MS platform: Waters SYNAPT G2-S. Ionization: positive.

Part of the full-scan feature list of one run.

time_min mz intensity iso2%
1.21 419.1769 1.9e3 -
1.21 471.2860 1.6e3 -
1.21 183.9120 1.3e3 -
1.22 359.2416 2.0e3 -
1.22 516.4157 1.9e3 -
1.22 250.9645 1.8e3 -
1.22 186.9688 1.6e3 -
1.22 283.9085 1.5e3 -
1.22 134.9964 1.3e3 -
1.22 284.2939 1.3e3 -
1.24 444.8368 1.9e3 -
1.24 257.1494 1.6e3 -
1.24 173.0063 1.5e3 -
1.24 402.9022 1.3e3 -
1.26 522.8364 1.8e3 -
1.26 445.7961 1.7e3 -
1.26 327.2239 1.7e3 -
1.26 196.9202 1.6e3 -
1.29 311.1883 1.4e3 -
1.31 626.7797 1.8e3 -
1.31 252.9529 1.7e3 -
1.31 231.0487 1.7e3 -
1.31 223.0951 1.2e3 -
1.31 153.0342 1.2e3 -
1.33 252.9074 1.6e3 -
1.33 331.8462 1.4e3 -
1.34 149.0599 1.5e3 -
1.34 363.1956 1.5e3 -
1.34 339.3453 1.5e3 -
1.34 240.2323 1.5e3 -
1.34 203.1433 1.4e3 -
1.34 339.2505 1.1e3 -
1.36 430.8536 1.6e3 -
1.36 234.9485 1.6e3 -
1.36 100.9915 1.6e3 -
1.36 371.2917 1.5e3 -
1.36 332.8536 1.5e3 -
1.36 282.2040 1.4e3 -
1.36 292.8974 1.3e3 -
1.38 444.8405 1.9e3 -
1.38 425.1525 1.7e3 -
1.38 302.9327 1.6e3 -
1.38 692.6171 1.4e3 -
1.38 251.1632 1.4e3 -
1.38 161.0106 1.3e3 -
1.40 459.2740 1.9e3 -
1.40 299.2733 1.4e3 -
1.40 304.9994 1.4e3 -
1.40 157.0838 1.4e3 -
1.40 233.0766 1.2e3 -
1.41 206.9285 1.8e3 -
1.41 470.8231 1.7e3 -
1.41 528.8530 1.5e3 -
1.45 308.9106 2.0e3 -
1.45 258.8992 1.8e3 -
1.45 132.1024 1.8e3 -
1.45 118.9464 1.6e3 -
1.45 495.3082 1.6e3 -
1.45 444.8077 1.6e3 -
1.45 446.8299 1.4e3 -
1.45 231.2518 1.2e3 -
1.47 328.8962 2.5e3 -
1.47 560.8705 1.4e3 -
1.47 471.2884 1.2e3 -
1.48 432.8497 2.7e3 -
1.48 525.2870 1.3e3 -
1.48 506.7797 1.3e3 -
1.50 334.8480 2.4e3 -
1.50 421.3367 1.7e3 -
1.50 307.1929 1.4e3 -
1.50 233.9313 1.4e3 -
1.50 256.2636 1.3e3 -
1.50 452.8463 1.3e3 -
1.52 352.8763 1.9e3 -
1.52 175.1315 1.4e3 -
1.52 297.8764 1.3e3 -
1.53 252.9479 1.6e3 -
1.53 420.8273 1.6e3 -
1.53 274.8959 1.5e3 -
1.53 222.9278 1.4e3 -
1.55 240.8896 2.0e3 -
1.55 231.0483 1.9e3 -
1.55 150.9473 1.2e3 -
1.57 240.8743 1.9e3 -
1.57 234.8834 1.5e3 -
1.57 200.2011 1.5e3 -
1.57 374.3259 1.4e3 -
1.60 448.8253 2.5e3 -
1.60 360.8877 1.8e3 -
1.60 432.8130 1.6e3 -
1.60 516.4155 1.5e3 -
1.60 299.2730 1.3e3 -
1.60 440.8676 1.2e3 -
1.62 622.8404 1.6e3 -
1.64 362.8705 2.1e3 -
1.64 265.0233 1.5e3 -
1.64 162.9711 1.4e3 -
1.64 257.1044 1.4e3 -
1.64 199.9427 1.3e3 -
1.65 393.3066 3.8e3 -
1.65 416.3726 1.2e3 -
1.67 402.9022 1.6e3 -
1.67 311.1881 1.5e3 -
1.67 685.4341 1.4e3 -
1.67 329.1771 1.3e3 -
1.69 327.2225 1.6e3 -
1.69 157.0840 1.5e3 -
1.69 217.0686 1.3e3 -
1.69 569.3149 1.2e3 -
1.71 348.8550 2.3e3 -
1.71 286.8985 1.7e3 -
1.71 620.8025 1.6e3 -
1.71 173.0065 1.3e3 -
1.71 102.9485 1.3e3 -
1.71 183.9124 1.3e3 -
1.72 233.9316 1.6e3 -
1.72 307.1929 1.4e3 -
1.72 378.8578 1.4e3 -
1.72 246.9057 1.2e3 -
1.72 414.8658 1.1e3 -
1.76 232.8878 2.1e3 -
1.76 427.2462 1.6e3 -
1.76 458.8560 1.6e3 -
1.76 522.8398 1.5e3 -
1.76 284.2952 1.3e3 -
1.78 240.8849 3.5e3 -
1.78 158.0171 1.3e3 -
1.78 678.7967 1.2e3 -
1.79 234.9275 1.8e3 -
1.79 177.0916 1.7e3 -
1.79 149.0030 1.5e3 -
1.79 231.2516 1.3e3 -
1.81 240.2328 1.4e3 -
1.81 178.1314 1.3e3 -
1.86 272.8787 1.8e3 -
1.86 376.8564 1.7e3 -
1.88 273.1583 1.9e3 -
1.88 351.8954 1.5e3 -
1.88 240.9279 1.4e3 -
1.93 636.7712 1.1e3 -
